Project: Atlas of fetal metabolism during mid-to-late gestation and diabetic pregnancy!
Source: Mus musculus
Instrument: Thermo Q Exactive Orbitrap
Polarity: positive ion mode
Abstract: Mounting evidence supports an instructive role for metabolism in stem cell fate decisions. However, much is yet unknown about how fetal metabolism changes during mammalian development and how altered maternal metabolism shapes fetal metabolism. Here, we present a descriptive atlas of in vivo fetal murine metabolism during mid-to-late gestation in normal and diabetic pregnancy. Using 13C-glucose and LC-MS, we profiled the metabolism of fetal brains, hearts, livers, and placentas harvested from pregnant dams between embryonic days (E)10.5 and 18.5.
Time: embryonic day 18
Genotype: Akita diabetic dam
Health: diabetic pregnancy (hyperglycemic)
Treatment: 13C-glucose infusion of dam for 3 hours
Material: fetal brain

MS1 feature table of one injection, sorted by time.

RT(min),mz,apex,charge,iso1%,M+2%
16.44,212.136,1.6e4,-,-,-
16.44,156.990,4.7e3,-,-,-
16.44,415.914,4.2e3,-,-,-
16.50,247.982,8.6e3,-,-,-
16.50,169.047,6.2e3,-,-,-
16.50,384.219,5.2e3,-,-,-
16.50,187.107,5.0e3,-,-,-
16.50,216.159,4.5e3,-,-,-
16.50,171.120,4.0e3,-,-,-
16.56,375.936,2.4e4,-,-,-
16.56,277.956,1.3e4,-,-,-
16.56,197.008,9.7e3,-,-,-
16.56,325.959,6.1e3,-,-,-
16.56,347.980,5.8e3,-,-,-
16.56,419.914,5.6e3,-,-,-
16.56,289.933,4.8e3,-,-,-
16.56,282.972,4.2e3,-,-,-
16.62,212.177,5.9e4,-,-,-
16.62,311.944,9.1e3,-,-,-
16.62,156.002,7.4e3,-,-,-
16.62,171.172,6.3e3,-,-,-
16.62,312.999,5.3e3,-,-,-
16.62,379.898,4.8e3,-,-,-
16.62,390.876,4.3e3,-,-,-
16.68,197.016,7.4e4,-,-,-
16.68,351.936,3.9e4,1,14,-
16.68,297.959,3.5e4,-,-,-
16.68,212.132,2.7e4,-,-,-
16.68,212.009,2.1e4,-,-,-
16.68,233.967,1.4e4,-,-,-
16.68,291.067,1.3e4,-,-,-
16.68,239.963,7.5e3,-,-,-
16.68,223.979,5.5e3,-,-,-
16.68,226.107,4.7e3,-,-,-
16.68,91.054,4.0e3,-,-,-
16.73,251.977,2.3e4,-,-,-
16.73,212.139,1.2e4,-,-,-
16.73,216.047,1.2e4,-,-,-
16.73,203.993,5.3e3,-,-,-
16.73,198.016,4.9e3,-,-,-
16.73,171.053,4.6e3,-,-,-
16.73,268.103,4.6e3,-,-,-
16.73,195.973,4.5e3,-,-,-
16.73,178.902,4.5e3,-,-,-
16.73,215.015,4.5e3,-,-,-
16.73,376.936,4.2e3,-,-,-
16.73,353.205,4.2e3,-,-,-
16.73,174.076,4.1e3,-,-,-
16.79,250.993,3.2e4,-,-,-
16.79,199.979,7.0e3,-,-,-
16.79,280.262,6.5e3,-,-,-
16.79,337.939,6.1e3,-,-,-
16.79,245.019,6.0e3,-,-,-
16.85,240.047,9.1e3,-,-,-
16.85,275.977,8.1e3,-,-,-
16.85,434.866,4.1e3,-,-,-
16.85,172.169,3.9e3,-,-,-
16.91,198.000,3.7e4,-,-,-
16.91,378.899,2.1e4,-,-,-
16.91,212.124,1.9e4,-,-,-
16.91,173.016,1.8e4,-,-,-
16.91,538.838,7.3e3,-,-,-
16.91,95.040,5.6e3,-,-,-
16.91,316.990,5.0e3,-,-,-
16.91,138.070,4.4e3,-,-,-
16.91,360.901,4.4e3,-,-,-
16.91,375.924,3.9e3,-,-,-
16.96,419.891,5.7e3,-,-,-
16.96,136.075,5.0e3,-,-,-
16.96,239.148,4.6e3,-,-,-
16.96,205.118,3.9e3,-,-,-
17.02,273.959,5.4e4,-,-,-
17.02,174.000,2.0e4,-,-,-
17.02,180.002,6.4e3,-,-,-
17.02,223.986,5.6e3,-,-,-
17.02,201.123,5.0e3,-,-,-
17.02,281.969,4.5e3,-,-,-
17.02,279.092,4.2e3,-,-,-
17.08,84.045,4.6e3,-,-,-
17.08,710.075,4.4e3,-,-,-
17.08,166.097,4.3e3,-,-,-
17.08,116.002,4.0e3,-,-,-
17.14,212.120,7.7e3,-,-,-
17.14,169.085,5.1e3,-,-,-
17.14,218.935,4.0e3,-,-,-
17.14,172.109,3.7e3,-,-,-
17.20,143.039,1.6e5,-,-,-
17.20,199.995,1.4e4,-,-,-
17.20,178.968,9.0e3,-,-,-
17.20,222.946,8.0e3,-,-,-
17.20,222.965,6.1e3,-,-,-
17.20,155.990,5.7e3,-,-,-
17.20,340.028,5.5e3,-,-,-
17.20,214.179,3.8e3,-,-,-
17.26,120.023,1.4e4,-,-,-
17.26,257.152,1.1e4,-,-,-
17.26,215.973,8.6e3,-,-,-
17.26,536.861,6.0e3,-,-,-
17.26,282.972,4.9e3,-,-,-
17.26,202.917,4.5e3,-,-,-
